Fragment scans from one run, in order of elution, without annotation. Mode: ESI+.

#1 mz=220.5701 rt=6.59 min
77.039 ... 116
81.032 ... 31
105.033 ... 999
106.037 ... 60
132.974 ... 29
147.982 ... 88
160.989 ... 499
161.994 ... 44
165.995 ... 115
179.000 ... 592
180.005 ... 33
182.970 ... 34
184.003 ... 179
197.010 ... 689
198.012 ... 52
202.011 ... 41
215.020 ... 673
216.025 ... 62

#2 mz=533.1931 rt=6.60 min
105.033 ... 999
106.036 ... 66
160.989 ... 78
163.073 ... 748
164.077 ... 82
178.999 ... 65
197.010 ... 109
215.021 ... 115
341.066 ... 36
359.075 ... 59
362.122 ... 506
363.126 ... 50
399.107 ... 110
503.130 ... 921
504.133 ... 304
505.136 ... 61
521.139 ... 114
522.144 ... 36

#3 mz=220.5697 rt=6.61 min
77.039 ... 135
81.032 ... 59
95.049 ... 73
105.033 ... 999
106.035 ... 77
117.000 ... 67
147.981 ... 98
160.989 ... 510
161.991 ... 81
165.992 ... 73
178.999 ... 508
180.003 ... 97
184.005 ... 91
197.010 ... 606
198.013 ... 59
202.015 ... 45
215.021 ... 661
216.022 ... 68

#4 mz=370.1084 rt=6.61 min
95.087 ... 58
105.033 ... 999
133.100 ... 66
149.059 ... 67
160.989 ... 77
163.074 ... 423
164.073 ... 68
169.120 ... 205
178.998 ... 55
182.972 ... 61
191.015 ... 78
197.014 ... 68
210.990 ... 70
215.024 ... 90
253.011 ... 148
279.232 ... 76
295.041 ... 72
368.139 ... 64

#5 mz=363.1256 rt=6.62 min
105.033 ... 999
106.036 ... 117
160.989 ... 78
163.073 ... 390
164.077 ... 107
178.999 ... 141
180.005 ... 22
197.009 ... 155
215.020 ... 158
233.031 ... 21

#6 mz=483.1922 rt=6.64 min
89.060 ... 12
105.034 ... 23
107.085 ... 12
163.073 ... 26
197.012 ... 11
201.124 ... 15
215.021 ... 12
227.199 ... 17
233.074 ... 186
234.082 ... 41
237.116 ... 35
273.104 ... 54
274.107 ... 13
329.122 ... 14
361.154 ... 25
365.126 ... 28
481.301 ... 27
483.192 ... 999

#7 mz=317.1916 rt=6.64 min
83.049 ... 28
105.032 ... 396
106.036 ... 27
111.043 ... 62
113.060 ... 50
127.074 ... 65
137.059 ... 21
149.058 ... 999
150.062 ... 94
155.068 ... 472
156.071 ... 29
173.079 ... 37

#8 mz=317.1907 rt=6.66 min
83.050 ... 42
105.032 ... 394
106.036 ... 37
111.043 ... 58
113.058 ... 47
127.074 ... 70
137.058 ... 22
149.058 ... 999
150.061 ... 101
155.068 ... 465
156.073 ... 33

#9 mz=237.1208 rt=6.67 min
105.033 ... 812
113.026 ... 373
129.021 ... 639
131.036 ... 734
145.014 ... 121
147.030 ... 355
149.045 ... 901
157.052 ... 471
163.024 ... 133
165.041 ... 198
167.057 ... 787
175.062 ... 963
176.065 ... 110
193.072 ... 999
201.077 ... 577
211.083 ... 152
219.087 ... 850
220.091 ... 96

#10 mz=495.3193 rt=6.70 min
89.060 ... 244
101.094 ... 108
105.032 ... 82
107.068 ... 108
111.043 ... 161
145.120 ... 306
155.068 ... 999
157.084 ... 192
163.073 ... 69
163.131 ... 530
164.133 ... 98
173.078 ... 192
217.103 ... 259
255.154 ... 127
261.129 ... 115
317.190 ... 286
419.169 ... 102
437.182 ... 143

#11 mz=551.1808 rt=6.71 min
105.032 ... 127
149.057 ... 999
150.061 ... 91
163.073 ... 22
193.082 ... 79
333.087 ... 24
548.374 ... 83
549.377 ... 25

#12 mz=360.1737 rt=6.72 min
105.033 ... 999
106.036 ... 76
160.989 ... 78
163.073 ... 877
164.076 ... 89
178.999 ... 91
197.009 ... 103
215.019 ... 123

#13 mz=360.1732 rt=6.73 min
105.032 ... 999
106.036 ... 78
160.988 ... 80
163.072 ... 899
164.076 ... 98
178.998 ... 82
197.008 ... 103
215.019 ... 109

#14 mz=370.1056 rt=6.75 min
105.032 ... 999
106.035 ... 85
163.072 ... 409
164.076 ... 52
190.999 ... 20
235.001 ... 23
253.009 ... 41

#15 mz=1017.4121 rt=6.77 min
163.072 ... 22
497.068 ... 36
553.239 ... 45
675.273 ... 999
676.276 ... 375
677.275 ... 130
678.278 ... 29
693.284 ... 74
694.286 ... 32

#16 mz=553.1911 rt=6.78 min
105.032 ... 63
106.049 ... 39
149.057 ... 452
150.060 ... 28
163.071 ... 27
193.081 ... 39
233.074 ... 16
333.086 ... 208
334.090 ... 43
388.303 ... 10
431.158 ... 172
432.159 ... 48
433.163 ... 11
553.192 ... 999

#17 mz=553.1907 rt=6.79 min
105.032 ... 85
106.048 ... 26
133.086 ... 17
149.057 ... 504
150.059 ... 60
163.073 ... 37
193.082 ... 29
233.075 ... 22
333.088 ... 269
334.091 ... 52
335.091 ... 12
431.159 ... 189
432.161 ... 53
433.164 ... 14
553.191 ... 999

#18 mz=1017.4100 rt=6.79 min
163.072 ... 20
497.069 ... 32
553.238 ... 47
675.272 ... 999
676.275 ... 385
677.275 ... 139
678.273 ... 28
693.284 ... 74
694.287 ... 25

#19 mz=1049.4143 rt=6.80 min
585.240 ... 36
603.254 ... 59
707.277 ... 999
708.279 ... 460
709.280 ... 139
710.286 ... 31
711.273 ... 23
725.288 ... 261
726.289 ... 126
727.289 ... 38

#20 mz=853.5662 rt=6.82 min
89.058 ... 6
133.082 ... 9
163.072 ... 8
365.124 ... 14
511.238 ... 14
511.284 ... 6
853.565 ... 999

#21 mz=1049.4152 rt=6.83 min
163.072 ... 22
365.127 ... 34
585.242 ... 41
603.251 ... 37
707.275 ... 999
708.279 ... 458
709.276 ... 139
710.281 ... 31
725.285 ... 231
726.287 ... 103
727.288 ... 34
1046.662 ... 21

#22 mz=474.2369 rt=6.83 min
86.096 ... 377
87.099 ... 27
105.031 ... 192
105.069 ... 37
130.084 ... 22
132.099 ... 395
133.101 ... 58
163.072 ... 450
164.076 ... 70
165.085 ... 22
174.069 ... 23
304.178 ... 60
365.136 ... 25
411.303 ... 21
435.079 ... 22
471.316 ... 999
472.320 ... 525

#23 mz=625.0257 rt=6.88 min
89.058 ... 26
133.083 ... 53
177.108 ... 26
393.963 ... 26
455.976 ... 26
475.981 ... 23
477.978 ... 44
539.992 ... 118
558.002 ... 42
622.012 ... 999
622.676 ... 48
623.014 ... 257
623.347 ... 24
625.017 ... 176

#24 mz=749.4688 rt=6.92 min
89.062 ... 59
102.070 ... 18
121.067 ... 28
124.083 ... 27
133.088 ... 123
144.080 ... 17
147.083 ... 16
165.094 ... 26
166.094 ... 17
177.115 ... 53
221.142 ... 15
247.210 ... 56
291.236 ... 49
451.238 ... 16
746.449 ... 50
746.953 ... 46
747.457 ... 24
749.459 ... 999

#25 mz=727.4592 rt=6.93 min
87.046 ... 111
89.062 ... 499
102.070 ... 178
121.067 ... 259
124.083 ... 198
133.088 ... 999
147.083 ... 150
155.102 ... 136
165.094 ... 182
166.093 ... 137
177.115 ... 462
247.209 ... 462
291.236 ... 434
407.210 ... 109
451.236 ... 114
724.436 ... 433
724.939 ... 319
725.440 ... 194

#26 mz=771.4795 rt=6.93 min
89.062 ... 54
102.070 ... 15
121.067 ... 22
124.083 ... 16
133.088 ... 115
144.080 ... 22
147.083 ... 19
165.094 ... 19
166.094 ... 22
177.115 ... 52
247.209 ... 48
291.236 ... 47
407.209 ... 14
451.237 ... 19
768.463 ... 55
768.967 ... 47
769.466 ... 27
771.472 ... 999

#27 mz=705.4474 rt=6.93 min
89.062 ... 139
102.070 ... 47
121.067 ... 97
124.083 ... 59
133.088 ... 280
144.080 ... 42
155.102 ... 37
165.094 ... 55
166.093 ... 39
177.115 ... 126
247.209 ... 140
291.236 ... 109
365.141 ... 999
366.145 ... 193
451.236 ... 38
702.421 ... 123
702.925 ... 101
703.428 ... 62

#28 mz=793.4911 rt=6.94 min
89.062 ... 53
102.070 ... 18
121.067 ... 17
124.084 ... 16
133.088 ... 116
144.080 ... 21
147.084 ... 16
166.093 ... 24
177.115 ... 59
247.210 ... 42
291.236 ... 41
407.211 ... 17
451.238 ... 18
495.264 ... 16
790.479 ... 54
790.979 ... 53
791.491 ... 23
793.486 ... 999

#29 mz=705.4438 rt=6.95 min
89.063 ... 58
121.068 ... 33
124.084 ... 16
133.089 ... 100
144.080 ... 13
147.084 ... 15
165.094 ... 18
166.095 ... 14
177.116 ... 42
247.211 ... 49
291.238 ... 38
365.143 ... 181
366.148 ... 33
451.239 ... 15
702.426 ... 49
702.930 ... 39
703.431 ... 22
705.436 ... 999

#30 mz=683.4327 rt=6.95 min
89.063 ... 465
102.071 ... 186
121.068 ... 366
124.084 ... 174
133.089 ... 999
144.080 ... 143
147.083 ... 151
155.103 ... 118
165.095 ... 245
166.094 ... 143
177.116 ... 431
247.211 ... 460
291.238 ... 373
407.212 ... 119
451.239 ... 157
680.412 ... 600
680.915 ... 458
681.417 ... 277

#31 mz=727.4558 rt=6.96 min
89.063 ... 37
102.070 ... 14
121.068 ... 28
124.084 ... 17
133.089 ... 93
144.080 ... 18
147.083 ... 16
165.095 ... 19
166.094 ... 17
177.116 ... 47
247.211 ... 42
291.238 ... 45
407.212 ... 13
451.239 ... 12
724.440 ... 49
724.942 ... 42
725.446 ... 22
727.449 ... 999

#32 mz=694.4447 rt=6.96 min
89.063 ... 537
121.068 ... 195
133.089 ... 999
144.080 ... 347
147.084 ... 193
165.094 ... 170
166.094 ... 263
177.116 ... 536
221.142 ... 147
247.211 ... 611
291.238 ... 489
363.183 ... 131
407.211 ... 473
451.239 ... 505
495.268 ... 321
539.292 ... 156
691.413 ... 181
691.915 ... 131

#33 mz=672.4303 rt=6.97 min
85.104 ... 123
89.063 ... 604
121.068 ... 222
133.089 ... 999
144.080 ... 227
147.084 ... 166
165.095 ... 128
166.094 ... 170
177.116 ... 475
221.143 ... 153
247.211 ... 374
291.238 ... 336
363.186 ... 145
407.212 ... 302
451.238 ... 377
495.267 ... 254
539.295 ... 102
669.397 ... 116

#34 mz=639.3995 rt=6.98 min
89.062 ... 51
102.070 ... 15
121.068 ... 36
124.084 ... 15
133.089 ... 75
144.080 ... 12
147.083 ... 13
165.094 ... 20
177.116 ... 31
247.211 ... 44
291.238 ... 27
407.211 ... 10
451.239 ... 14
495.267 ... 9
636.385 ... 59
636.887 ... 37
637.389 ... 25
639.393 ... 999

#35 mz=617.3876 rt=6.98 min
89.063 ... 41
102.070 ... 16
121.067 ... 42
124.083 ... 16
133.089 ... 71
144.080 ... 12
147.084 ... 16
165.093 ... 18
177.115 ... 34
247.210 ... 45
291.237 ... 23
407.212 ... 13
540.017 ... 33
558.027 ... 12
614.371 ... 67
614.872 ... 41
615.373 ... 28
617.380 ... 999

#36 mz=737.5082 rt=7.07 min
89.062 ... 11
133.088 ... 21
177.115 ... 10
291.231 ... 6
337.107 ... 8
379.155 ... 11
734.448 ... 75
734.949 ... 66
735.450 ... 37
735.946 ... 15
737.508 ... 999

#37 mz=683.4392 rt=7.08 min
89.062 ... 15
121.067 ... 7
124.083 ... 6
133.088 ... 30
144.079 ... 5
165.094 ... 7
177.115 ... 17
247.212 ... 9
291.234 ... 6
337.107 ... 6
341.271 ... 12
365.144 ... 10
366.144 ... 10
385.185 ... 22
597.334 ... 5
680.409 ... 9
681.427 ... 7
683.440 ... 999

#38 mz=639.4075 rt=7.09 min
89.062 ... 20
121.067 ... 13
133.088 ... 39
144.081 ... 7
177.116 ... 23
184.076 ... 57
247.209 ... 9
291.236 ... 11
341.272 ... 8
425.343 ... 7
443.357 ... 19
451.238 ... 8
461.371 ... 9
553.308 ... 11
636.381 ... 12
636.891 ... 7
637.393 ... 8
639.411 ... 999

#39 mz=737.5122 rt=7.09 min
89.061 ... 14
103.040 ... 6
121.067 ... 13
124.083 ... 9
133.088 ... 36
165.094 ... 7
177.115 ... 18
247.208 ... 8
261.225 ... 16
291.239 ... 9
337.104 ... 7
379.160 ... 11
385.186 ... 7
734.453 ... 277
734.954 ... 249
735.457 ... 134
735.955 ... 43
737.513 ... 999

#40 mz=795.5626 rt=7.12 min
89.063 ... 8
133.090 ... 11
177.117 ... 8
793.497 ... 13
793.547 ... 24
793.995 ... 12
795.562 ... 999

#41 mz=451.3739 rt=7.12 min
71.089 ... 121
85.104 ... 202
89.063 ... 999
97.104 ... 69
133.090 ... 927
134.093 ... 89
135.125 ... 75
147.085 ... 73
177.117 ... 389
183.123 ... 70
189.052 ... 69
195.127 ... 105
207.061 ... 89
233.074 ... 148
251.085 ... 107
277.105 ... 242
283.179 ... 104
321.127 ... 89

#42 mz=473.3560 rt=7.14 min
89.063 ... 12
133.090 ... 17
473.357 ... 999

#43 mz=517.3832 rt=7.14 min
89.063 ... 16
124.084 ... 6
133.090 ... 27
177.117 ... 12
515.365 ... 6
517.384 ... 999

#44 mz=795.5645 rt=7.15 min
133.091 ... 6
793.553 ... 9
795.565 ... 999

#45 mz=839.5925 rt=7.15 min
133.090 ... 6
837.568 ... 5
839.592 ... 999

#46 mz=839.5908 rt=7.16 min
133.090 ... 6
839.591 ... 999

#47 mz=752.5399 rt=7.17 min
749.519 ... 13
752.540 ... 999

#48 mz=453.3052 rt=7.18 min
71.088 ... 14
85.104 ... 25
87.048 ... 25
89.063 ... 125
102.070 ... 15
133.089 ... 116
177.117 ... 42
205.055 ... 14
233.076 ... 31
251.084 ... 25
275.117 ... 20
277.102 ... 32
428.282 ... 19
428.783 ... 16
450.296 ... 193
450.797 ... 155
451.298 ... 60
453.303 ... 999

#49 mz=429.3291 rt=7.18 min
85.104 ... 10
89.063 ... 30
102.070 ... 10
133.090 ... 39
145.105 ... 9
147.121 ... 9
149.136 ... 9
157.106 ... 9
159.122 ... 9
177.117 ... 12
207.058 ... 9
233.075 ... 13
251.087 ... 17
277.101 ... 20
321.130 ... 9
406.268 ... 16
411.333 ... 8
429.329 ... 999

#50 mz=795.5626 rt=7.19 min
795.563 ... 999

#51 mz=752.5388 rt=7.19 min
751.535 ... 999
752.539 ... 403

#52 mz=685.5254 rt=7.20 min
85.105 ... 165
87.048 ... 43
89.063 ... 597
99.120 ... 68
113.135 ... 63
117.094 ... 73
127.152 ... 56
131.073 ... 65
133.090 ... 999
134.093 ... 80
175.101 ... 44
177.116 ... 460
178.119 ... 57
221.142 ... 93
227.242 ... 38
315.298 ... 51
682.454 ... 40
683.448 ... 742

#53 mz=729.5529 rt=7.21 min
71.089 ... 51
85.105 ... 96
89.063 ... 429
99.120 ... 63
111.119 ... 46
113.136 ... 62
117.094 ... 84
127.151 ... 64
131.074 ... 71
133.090 ... 999
134.092 ... 67
161.121 ... 45
175.101 ... 63
177.117 ... 454
178.119 ... 51
221.143 ... 84
315.294 ... 41
727.476 ... 361

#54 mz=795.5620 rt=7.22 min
795.562 ... 999

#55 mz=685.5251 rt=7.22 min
71.089 ... 57
85.105 ... 124
87.047 ... 43
89.063 ... 602
99.119 ... 43
111.119 ... 37
113.135 ... 92
117.095 ... 92
127.151 ... 59
131.074 ... 56
133.090 ... 999
134.094 ... 67
175.099 ... 36
177.116 ... 477
183.215 ... 41
221.144 ... 89
315.297 ... 41
683.450 ... 399

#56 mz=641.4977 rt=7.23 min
85.104 ... 130
87.047 ... 42
89.063 ... 551
99.119 ... 48
111.120 ... 54
113.136 ... 59
117.094 ... 68
127.152 ... 52
131.073 ... 54
133.090 ... 999
134.093 ... 84
149.064 ... 38
177.116 ... 394
178.119 ... 44
221.143 ... 92
227.241 ... 34
443.364 ... 73
639.422 ... 447

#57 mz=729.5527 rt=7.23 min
71.088 ... 64
85.105 ... 100
89.063 ... 476
99.120 ... 54
113.136 ... 65
117.095 ... 93
127.151 ... 65
131.073 ... 58
133.089 ... 999
134.092 ... 82
175.101 ... 53
177.116 ... 420
178.119 ... 45
183.215 ... 53
221.144 ... 102
227.243 ... 50
315.296 ... 64
727.474 ... 143

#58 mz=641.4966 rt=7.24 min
71.089 ... 58
85.105 ... 136
87.047 ... 51
89.063 ... 645
99.120 ... 47
111.119 ... 44
113.136 ... 62
117.094 ... 57
127.151 ... 57
131.073 ... 36
133.089 ... 999
134.093 ... 81
177.116 ... 435
178.120 ... 38
183.213 ... 35
221.142 ... 71
459.290 ... 37
639.422 ... 272

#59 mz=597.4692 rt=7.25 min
71.089 ... 80
85.104 ... 141
89.063 ... 692
99.120 ... 57
113.136 ... 66
117.094 ... 72
131.074 ... 40
133.089 ... 999
134.093 ... 68
177.116 ... 408
178.118 ... 45
221.142 ... 77
233.083 ... 94
371.237 ... 39
381.102 ... 84
415.265 ... 54
479.180 ... 40
595.392 ... 370

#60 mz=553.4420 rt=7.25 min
71.088 ... 80
85.104 ... 143
89.063 ... 623
97.103 ... 28
99.119 ... 35
111.120 ... 37
113.136 ... 63
117.095 ... 28
127.152 ... 35
131.072 ... 26
133.089 ... 999
134.093 ... 64
177.116 ... 310
178.121 ... 28
221.142 ... 49
283.182 ... 28
371.236 ... 58
551.367 ... 486

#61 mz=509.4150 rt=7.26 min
71.089 ... 86
85.104 ... 179
89.063 ... 772
90.067 ... 41
99.121 ... 38
111.119 ... 50
113.136 ... 59
117.094 ... 42
133.089 ... 999
134.093 ... 61
177.116 ... 324
178.120 ... 32
195.126 ... 39
221.141 ... 46
239.155 ... 56
283.180 ... 39
327.209 ... 83
507.340 ... 758

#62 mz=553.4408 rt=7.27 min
71.089 ... 94
85.105 ... 199
87.047 ... 47
89.063 ... 728
90.065 ... 40
99.119 ... 46
111.119 ... 41
113.135 ... 66
117.094 ... 71
127.150 ... 59
133.089 ... 999
134.091 ... 87
177.116 ... 415
178.118 ... 38
221.143 ... 45
239.153 ... 30
371.237 ... 50
551.365 ... 267

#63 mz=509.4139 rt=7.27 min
71.089 ... 108
85.104 ... 208
87.046 ... 45
89.062 ... 857
90.065 ... 60
99.119 ... 60
111.119 ... 49
113.135 ... 51
117.094 ... 33
125.134 ... 31
127.151 ... 37
133.089 ... 999
134.093 ... 70
177.115 ... 432
239.153 ... 41
283.180 ... 31
327.208 ... 88
507.339 ... 363

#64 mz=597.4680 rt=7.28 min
71.088 ... 58
85.104 ... 153
87.047 ... 37
89.062 ... 665
90.066 ... 50
99.119 ... 45
111.119 ... 38
113.135 ... 50
117.093 ... 61
127.151 ... 55
131.073 ... 33
133.089 ... 999
134.092 ... 88
177.115 ... 344
178.120 ... 33
221.142 ... 50
415.262 ... 48
595.392 ... 114

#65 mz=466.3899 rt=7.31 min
69.072 ... 46
71.089 ... 140
85.104 ... 291
89.063 ... 999
90.067 ... 57
97.105 ... 34
111.121 ... 38
117.094 ... 57
133.089 ... 862
134.092 ... 50
145.103 ... 43
151.099 ... 35
159.119 ... 43
177.116 ... 261
195.125 ... 56
283.180 ... 101
409.351 ... 34
463.312 ... 89

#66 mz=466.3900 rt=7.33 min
71.089 ... 116
85.104 ... 306
89.062 ... 999
90.066 ... 68
99.120 ... 31
107.088 ... 33
111.119 ... 65
113.135 ... 60
127.151 ... 66
133.089 ... 949
134.093 ... 64
145.103 ... 31
177.115 ... 249
195.127 ... 74
239.155 ... 71
283.179 ... 137
284.185 ... 34
463.308 ... 72

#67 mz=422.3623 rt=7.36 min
71.089 ... 151
85.103 ... 328
89.062 ... 999
90.066 ... 47
97.103 ... 32
99.120 ... 56
107.072 ... 36
133.088 ... 862
134.093 ... 51
151.098 ... 54
177.115 ... 215
178.117 ... 34
195.127 ... 102
239.153 ... 177
240.156 ... 44
274.185 ... 31
379.161 ... 31
415.192 ... 45

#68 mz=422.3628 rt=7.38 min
71.089 ... 79
85.104 ... 364
89.062 ... 999
113.134 ... 60
117.093 ... 30
121.102 ... 35
133.089 ... 745
134.093 ... 30
135.091 ... 30
151.098 ... 82
177.115 ... 209
178.119 ... 40
195.127 ... 93
219.012 ... 49
239.152 ... 250
240.153 ... 55
274.181 ... 61
415.192 ... 51

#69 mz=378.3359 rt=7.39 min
71.089 ... 208
83.088 ... 33
85.104 ... 381
86.105 ... 32
89.063 ... 999
90.067 ... 58
99.120 ... 83
107.072 ... 42
113.135 ... 32
133.089 ... 607
134.091 ... 42
150.067 ... 57
151.099 ... 142
177.116 ... 270
195.126 ... 295
196.128 ... 36
230.154 ... 43
343.226 ... 34

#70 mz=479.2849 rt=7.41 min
89.062 ... 44
109.007 ... 23
133.088 ... 75
137.003 ... 425
147.023 ... 45
173.004 ... 34
175.019 ... 33
191.014 ... 161
193.066 ... 50
200.999 ... 123
219.009 ... 999
220.012 ... 87
237.020 ... 89
275.071 ... 70
283.180 ... 27
293.083 ... 78
349.145 ... 50
477.325 ... 45

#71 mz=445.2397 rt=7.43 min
179.071 ... 59
259.039 ... 50
315.102 ... 60
333.113 ... 34
389.176 ... 77
443.341 ... 999
445.239 ... 163

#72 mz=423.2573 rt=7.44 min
134.987 ... 133
152.998 ... 288
162.982 ... 345
180.993 ... 999
181.996 ... 47
199.004 ... 100
237.056 ... 47

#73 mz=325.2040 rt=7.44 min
98.976 ... 51
116.989 ... 41
183.083 ... 76
189.045 ... 39
207.055 ... 38
233.073 ... 54
251.085 ... 52
269.140 ... 122
325.205 ... 999

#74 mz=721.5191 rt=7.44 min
445.240 ... 25
446.238 ... 7
663.472 ... 10
718.493 ... 9
719.500 ... 10
721.519 ... 999

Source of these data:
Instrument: maXis
Study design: Test of swab sampling for the International Space Station project. Swabs were loaded at different dose levels and compared with transfer controls, plate blanks and pooled QC samples.
Material: swab
Dataset: International Space Station Swab Testing - Maxis
MassIVE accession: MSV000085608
